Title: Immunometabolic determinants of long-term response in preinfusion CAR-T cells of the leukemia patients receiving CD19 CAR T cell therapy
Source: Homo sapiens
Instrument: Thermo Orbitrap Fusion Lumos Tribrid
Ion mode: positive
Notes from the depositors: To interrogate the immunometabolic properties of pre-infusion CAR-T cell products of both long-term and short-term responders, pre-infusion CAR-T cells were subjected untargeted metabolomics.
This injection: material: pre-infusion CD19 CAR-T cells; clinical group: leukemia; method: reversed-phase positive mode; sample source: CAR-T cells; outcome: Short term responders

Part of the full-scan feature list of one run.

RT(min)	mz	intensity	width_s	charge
0.85	113.1072	9.2e5	14	-
0.85	114.0549	8.3e5	10	-
0.85	182.9025	2.1e5	4	-
0.86	220.9346	8.4e5	3	-
0.86	356.9094	6.9e5	3	-
0.86	274.9420	2.9e5	2	-
0.86	138.0661	2.3e5	4	-
0.86	360.0283	1.8e5	4	-
0.87	137.1324	1.2e6	6	-
0.87	125.0364	9.3e5	6	-
0.87	126.0549	7.8e5	3	-
0.87	374.0808	4.5e5	12	-
0.87	129.0546	3.0e5	2	-
0.87	304.8950	2.1e5	3	-
0.87	229.0192	1.4e5	7	-
0.88	139.0501	5.3e5	4	-
0.88	229.0016	4.6e5	49	-
0.89	816.8434	8.0e5	4	-
0.89	884.8315	6.6e5	3	-
0.89	140.0682	6.6e5	5	-
0.89	725.8603	6.0e5	3	-
0.89	691.8657	5.9e5	3	-
0.89	861.8336	5.6e5	2	-
0.89	628.8583	5.4e5	4	-
0.89	832.8208	3.6e5	4	-
0.89	657.8725	3.1e5	3	-
0.89	200.0615	2.0e5	3	-
0.90	292.9233	3.7e5	3	-
0.91	254.9465	6.4e5	3	-
0.91	952.1501	1.1e6	2	-
0.91	540.8897	1.1e6	3	-
0.91	1065.7963	8.7e5	3	-
0.91	574.8760	7.5e5	2	-
0.91	1020.8060	5.5e5	3	-
0.91	350.9873	4.3e5	5	-
0.92	472.9022	8.2e5	2	-
0.92	444.9299	6.1e5	3	-
0.92	448.8871	6.1e5	3	-
0.93	174.9380	1.2e6	4	-
0.93	348.9903	5.9e5	7	-
0.94	154.0475	1.0e6	6	-
0.94	541.1210	1.0e6	4	-
0.94	193.1201	8.7e5	6	-
0.94	167.0679	8.7e5	6	-
0.94	195.0993	8.3e5	6	-
0.94	179.1045	8.2e5	7	-
0.94	153.0522	8.2e5	5	-
0.94	193.0837	7.6e5	5	-
0.94	281.1909	7.4e5	5	-
0.94	153.0271	7.3e5	5	-
0.94	207.0992	7.2e5	5	-
0.94	157.0471	7.1e5	6	-
0.94	209.1149	6.0e5	5	-
0.94	167.0426	5.9e5	6	-
0.96	181.0949	1.0e6	5	-
0.96	164.0083	7.5e5	2	-
0.96	139.0372	4.7e5	3	-
0.96	112.8956	4.3e5	2	-
0.97	138.9064	1.2e6	2	-
0.97	238.8627	1.0e6	2	-
0.97	140.9034	1.0e6	2	-
0.97	258.8653	1.0e6	2	-
0.97	272.7947	9.8e5	2	-
0.97	296.8213	9.4e5	2	-
0.97	512.6819	9.3e5	2	-
0.97	200.8592	8.7e5	2	-
0.97	342.8000	8.4e5	2	-
0.97	169.9857	8.3e5	2	-
0.97	414.7356	7.9e5	2	-
0.97	341.0285	7.5e5	2	-
0.97	472.6939	7.4e5	2	-
0.97	298.8184	7.3e5	2	-
0.97	354.7799	7.1e5	2	-
0.97	480.7467	6.3e5	3	-
0.97	185.9904	5.6e5	2	-
0.97	124.9375	5.6e5	3	-
0.97	260.8624	5.3e5	3	-
0.97	284.8413	4.9e5	2	-
0.97	458.7652	4.8e5	3	-
0.97	240.8598	3.9e5	2	-
0.99	598.6615	8.4e5	3	-
0.99	400.8061	8.4e5	3	-
0.99	482.7438	7.1e5	3	-
0.99	422.7880	7.0e5	3	-
0.99	402.8032	6.4e5	3	-
0.99	540.7025	6.1e5	3	-
0.99	596.6644	5.8e5	2	-
0.99	344.8445	5.8e5	3	-
0.99	424.7853	5.2e5	3	-
0.99	600.6579	5.1e5	2	-
0.99	538.7055	4.9e5	2	-
0.99	520.7648	3.1e5	2	-
0.99	578.6758	3.0e5	2	-
1.00	320.8656	9.6e5	4	-
1.00	462.8063	4.3e5	3	-
1.00	143.9881	4.2e5	3	-
1.00	322.8627	3.2e5	3	-
1.00	126.0219	2.8e5	3	-
1.00	300.8627	2.1e5	3	-
1.01	502.8246	1.2e6	3	-
1.01	192.0244	6.6e5	2	-
1.01	524.8064	6.5e5	2	-
1.01	742.7417	4.8e5	2	-
1.01	280.0921	4.1e5	4	-
1.01	644.7649	4.0e5	3	-
1.01	278.8808	3.9e5	3	-
1.01	240.9251	2.6e5	7	-
1.01	244.8964	2.5e5	3	-
1.01	311.9835	2.4e5	3	-
1.01	518.7986	1.8e5	5	-
1.02	622.7830	7.9e5	2	-
1.02	170.0423	7.1e5	3	-
1.02	600.8016	4.4e5	5	-
1.02	209.0727	4.3e5	4	-
1.02	398.8395	3.8e5	2	-
1.02	325.0271	3.3e5	3	-
1.02	221.0423	3.2e5	3	-
1.02	480.8423	3.0e5	2	-
1.02	784.9400	2.4e5	5	-
1.02	360.8842	1.9e5	8	-
1.02	904.8988	1.4e5	4	-
1.03	124.0393	9.8e5	4	-
1.03	131.0523	5.2e5	18	-
1.03	183.1017	3.0e5	115	-
1.04	125.0363	1.1e6	4	-
1.05	133.0495	9.7e5	2	-
1.05	115.0389	6.7e5	5	-
1.05	297.1593	5.9e5	3	-
1.05	165.0757	5.0e5	3	-
1.05	183.0865	5.0e5	3	-
1.05	111.0440	4.1e5	28	-
1.05	206.0716	3.8e5	5	-
1.05	183.0530	3.5e5	2	-
1.05	196.9611	3.2e5	2	-
1.05	335.0949	3.1e5	3	-
1.05	147.0651	2.9e5	5	-
1.05	197.0656	2.7e5	3	-
1.05	506.1716	2.4e5	2	-
1.05	253.0085	1.7e5	6	-
1.05	124.0393	1.1e6	9	-
1.05	113.1072	8.9e5	5	-
1.05	132.0655	6.6e5	14	-
1.05	621.0180	4.5e5	5	-
1.05	127.0753	4.4e5	7	-
1.05	195.1380	4.4e5	143	-
1.05	125.0233	4.2e5	4	-
1.05	129.0546	4.0e5	23	-
1.05	140.0705	3.2e5	25	-
1.05	109.0648	3.0e5	177	-
1.05	379.0847	2.6e5	3	-
1.05	219.0476	2.0e5	3	-
1.05	517.0325	2.0e5	3	-
1.05	172.0604	1.9e5	20	-
1.05	283.2630	1.9e5	5	-
1.05	201.0696	1.8e5	5	-
1.05	143.0452	1.8e5	29	-
1.05	371.0659	1.5e5	4	-
1.06	762.9583	7.9e5	3	-
1.06	131.0815	6.5e5	4	-
1.06	882.9169	4.5e5	3	-
1.06	419.0564	4.1e5	4	-
1.06	761.1930	2.8e5	2	-
1.06	860.9347	2.5e5	4	-
1.06	539.0149	2.4e5	5	-
1.06	532.9964	2.1e5	3	-
1.06	658.9732	1.8e5	4	-
1.06	447.0682	1.8e5	3	-
1.06	980.8937	1.6e5	4	-
1.06	511.0142	1.4e5	2	-
1.07	461.0410	5.4e5	6	-
1.07	363.0899	4.6e5	3	-
1.07	123.1168	4.3e5	10	-
1.07	213.1485	2.1e5	95	-
1.07	167.0486	1.8e5	3	-
1.07	108.9138	1.5e5	4	-
1.07	324.0591	1.4e5	3	-
1.08	462.8071	1.4e5	7	-
1.08	395.0795	1.4e5	11	-
1.09	131.9297	2.4e5	4	-
1.09	149.9404	1.7e5	5	-
1.09	489.1150	1.5e5	3	-
1.10	132.0767	7.2e5	4	-
1.11	227.2007	1.8e5	23	-
1.12	139.0753	6.6e5	33	-
1.12	197.1537	4.2e5	178	-
1.12	138.0549	4.0e5	10	-
1.12	157.0859	3.4e5	23	-
1.12	171.1015	3.0e5	25	-
1.12	160.0605	2.3e5	24	-
1.13	113.1072	8.2e5	2	-
1.14	146.1176	1.8e5	5	-
1.16	427.0945	1.6e5	4	-
1.18	137.1324	1.2e6	12	-
1.18	113.0345	1.0e6	12	-
1.18	393.0833	6.7e5	5	1
1.18	242.1153	6.4e5	6	-
1.18	335.0949	3.8e5	4	-
1.18	251.0005	1.4e5	21	-
1.19	193.9301	2.1e5	10	-
1.19	172.9522	1.4e5	7	-
1.21	346.0412	1.2e6	3	-
1.21	123.1168	4.9e5	7	-
1.21	125.0961	4.9e5	31	-
1.21	605.0229	3.8e5	2	-
1.21	261.0370	3.6e5	3	-
1.21	368.0230	3.4e5	5	-
1.21	161.0920	2.8e5	15	-
1.21	427.0755	2.7e5	5	-
1.21	229.0192	1.5e5	22	-
1.21	185.0811	1.4e5	23	-
1.21	258.1103	1.4e5	4	-
1.22	325.1131	8.3e5	4	-
1.22	371.0792	6.0e5	15	-
1.22	113.0596	5.7e5	20	-
1.22	151.1118	4.5e5	28	-
1.22	178.2842	4.2e5	8	-
1.22	112.0505	4.2e5	6	-
1.22	168.0655	2.4e5	120	-
1.22	201.0695	1.7e5	10	-
1.22	505.1056	1.6e5	20	-
1.22	135.0665	1.6e5	27	-
1.22	302.0587	1.5e5	11	-
1.22	270.9754	1.5e5	32	-
1.22	341.0181	1.5e5	23	-
1.22	204.0866	1.4e5	27	-
1.22	181.0609	1.4e5	23	-
1.23	423.0643	9.2e5	5	-
1.23	115.0865	9.1e5	16	-
1.23	115.0753	5.9e5	23	-
1.23	135.0440	5.1e5	28	-
1.23	169.1222	4.6e5	23	-
1.23	128.0706	4.4e5	113	-
1.23	275.9929	2.4e5	4	-
1.23	151.0242	2.3e5	27	-
1.23	157.1335	2.1e5	27	-
1.23	105.0699	2.1e5	27	-
1.23	149.0962	1.8e5	17	-
1.23	144.1019	1.6e5	6	-
1.23	128.0423	1.4e5	10	-
1.23	187.0966	1.4e5	15	-
1.24	124.0393	1.2e6	8	1
1.24	145.0496	1.1e6	177	1
1.24	126.0549	9.5e5	23	-
1.24	129.1022	7.7e5	24	-
1.24	113.0709	7.2e5	52	-
1.24	173.0920	6.9e5	27	-
1.24	115.0501	6.8e5	48	-
1.24	111.0552	6.2e5	23	-
1.24	135.1168	5.9e5	176	-
1.24	125.0709	5.9e5	44	-
1.24	189.0871	5.8e5	3	-
1.24	145.0972	5.7e5	176	-
1.24	141.0910	5.7e5	177	-
1.24	127.0753	5.3e5	12	-
1.24	123.0805	5.3e5	27	-
1.24	111.0804	5.2e5	29	-
1.24	155.1067	4.8e5	29	-
1.24	107.0855	4.5e5	28	-
1.24	157.0608	3.8e5	117	-
1.24	151.0754	3.4e5	165	-
1.24	164.0566	3.2e5	113	-
1.24	114.0913	2.6e5	181	-
1.24	109.0284	2.0e5	18	-
1.24	213.1849	1.9e5	13	-
1.24	187.0715	1.8e5	16	-
1.25	113.1072	1.1e6	7	-
1.25	171.0764	8.2e5	178	-
1.25	139.1117	6.2e5	29	-
1.25	127.0502	5.7e5	178	-
1.25	144.0656	5.2e5	183	-
1.25	157.1223	5.2e5	28	-
1.25	145.0680	5.0e5	28	-
1.25	163.1481	3.4e5	177	-
1.25	167.1430	3.2e5	24	-
1.25	145.0608	2.5e5	27	-
1.25	199.1329	1.7e5	23	-
1.26	630.0707	7.6e5	6	-
1.26	178.2856	4.1e5	2	-
1.26	185.1537	4.1e5	178	-
1.26	608.0890	3.5e5	5	-
1.26	241.2164	1.6e5	22	-
1.26	310.1145	1.6e5	47	-
1.28	138.0661	2.4e5	12	-
1.28	303.0202	1.4e5	11	-
1.29	113.1072	9.5e5	2	-
1.29	115.0865	7.8e5	8	-
1.29	175.1077	2.3e5	44	-
1.30	159.9691	4.1e5	6	-
1.30	382.8658	3.7e5	5	-
1.30	262.9070	3.6e5	6	-
1.31	172.9770	2.8e5	6	-
1.31	149.9611	1.8e5	4	-
1.31	176.9722	1.8e5	4	-
1.31	122.0713	1.6e5	8	-
1.31	339.0383	1.4e5	20	-
1.32	582.0608	6.7e5	4	-
1.32	130.9818	1.8e5	6	-
1.32	172.9522	1.4e5	3	-
1.33	604.0431	2.9e5	5	-
1.34	143.0703	3.7e5	31	-
1.34	538.1638	1.5e5	18	-
1.35	157.0107	3.6e5	2	-
1.35	197.1173	1.8e5	23	-
1.40	124.0394	1.2e6	13	-
1.40	113.0345	1.0e6	5	1
1.40	126.0550	1.0e6	8	-
1.40	139.0501	6.9e5	34	-
1.40	111.0552	6.2e5	22	-
1.40	118.9426	5.5e5	11	-
1.40	113.0233	4.5e5	82	-
1.40	112.0393	4.4e5	94	-
1.40	131.0523	4.0e5	10	-
1.40	158.0028	3.0e5	8	-
1.40	185.1901	2.6e5	21	-
1.40	371.0657	2.1e5	18	-
1.40	136.9531	2.0e5	10	-
1.40	355.0440	1.8e5	8	-
1.40	237.2214	1.5e5	37	-
1.40	246.2331	1.4e5	16	-
1.43	113.1073	1.0e6	11	-
1.43	174.0386	8.9e5	4	-
1.43	177.9561	1.4e5	20	-
1.44	202.1073	1.5e5	5	-
1.46	325.0433	1.1e6	4	-
1.46	347.0252	9.1e5	4	-
1.46	277.1031	4.5e5	3	-
1.46	135.9453	4.2e5	15	-
1.46	163.9402	3.9e5	6	-
1.46	146.1176	2.6e5	6	-
1.46	369.0072	2.5e5	4	-
1.46	269.9780	2.3e5	28	-
1.47	123.1167	3.6e5	3	-
1.49	125.0364	1.1e6	9	-
1.49	170.1003	9.2e5	3	-
1.49	127.1334	5.6e5	2	-
1.49	213.0305	4.0e5	2	-
1.49	202.0889	3.2e5	4	-
1.49	202.0629	2.8e5	9	-
1.49	338.1452	2.7e5	5	-
1.49	147.1129	2.6e5	57	-
1.49	138.0659	2.5e5	2	-
1.49	226.0604	2.0e5	8	-
1.49	201.0697	1.8e5	13	-
1.49	257.1932	1.7e5	47	-
1.49	324.0591	1.7e5	3	-
1.49	282.2217	1.6e5	42	-
1.49	242.2017	1.5e5	33	-
1.49	431.0686	1.5e5	4	-
1.49	197.0809	1.5e5	10	-
1.50	115.0865	8.3e5	4	-
1.50	114.0549	8.1e5	3	-
1.50	131.0522	3.9e5	5	-
1.50	224.0683	3.6e5	17	-
1.52	130.0498	9.5e5	30	-
1.52	127.0753	5.0e5	35	-
1.53	162.0760	3.4e5	5	-
1.53	149.0710	2.2e5	5	-
1.53	332.1200	1.5e5	7	-
1.55	392.0343	6.3e5	3	-
1.55	178.2838	3.9e5	6	-
1.56	349.0545	1.2e6	3	1
1.56	113.0345	1.2e6	8	-
1.56	174.1489	1.0e6	2	-
1.56	157.0972	9.9e5	146	-
1.56	152.0567	7.9e5	2	-
1.56	371.0366	5.7e5	2	-
1.56	269.2484	3.6e5	32	-
1.56	116.9662	2.9e5	7	-
1.56	332.5622	1.9e5	2	-
1.56	542.0683	1.8e5	3	-
1.56	198.1575	1.6e5	5	-
1.56	221.0846	1.4e5	9	-
1.57	330.0732	9.7e5	3	-
1.57	115.0865	7.6e5	4	-
1.57	130.0862	2.4e5	64	-
1.57	352.0551	2.2e5	2	-
1.57	151.0867	1.7e5	180	-
1.57	156.1019	1.4e5	8	-
1.58	295.0665	5.2e5	4	-
1.58	138.0428	2.5e5	4	-
1.58	175.0017	1.9e5	4	-
1.58	193.9301	1.7e5	13	-
1.58	150.0142	1.5e5	10	-
1.58	155.9743	1.4e5	10	-
1.59	150.0584	6.1e5	3	-
1.59	102.1277	4.3e5	4	-
1.59	124.0586	3.8e5	5	-
1.60	113.0345	1.0e6	4	-
1.61	115.0865	8.5e5	12	-
1.61	447.1180	5.9e5	178	-
1.61	131.0523	4.8e5	12	-
1.61	178.2856	3.2e5	5	-
1.61	169.0607	3.0e5	65	-
1.61	182.9853	2.8e5	11	-
1.61	138.0661	2.8e5	8	-
1.61	215.1026	1.9e5	44	-
1.61	169.0347	1.9e5	15	-
1.61	209.1172	1.7e5	12	-
1.61	163.0753	1.7e5	93	-
1.61	391.1096	1.6e5	14	-
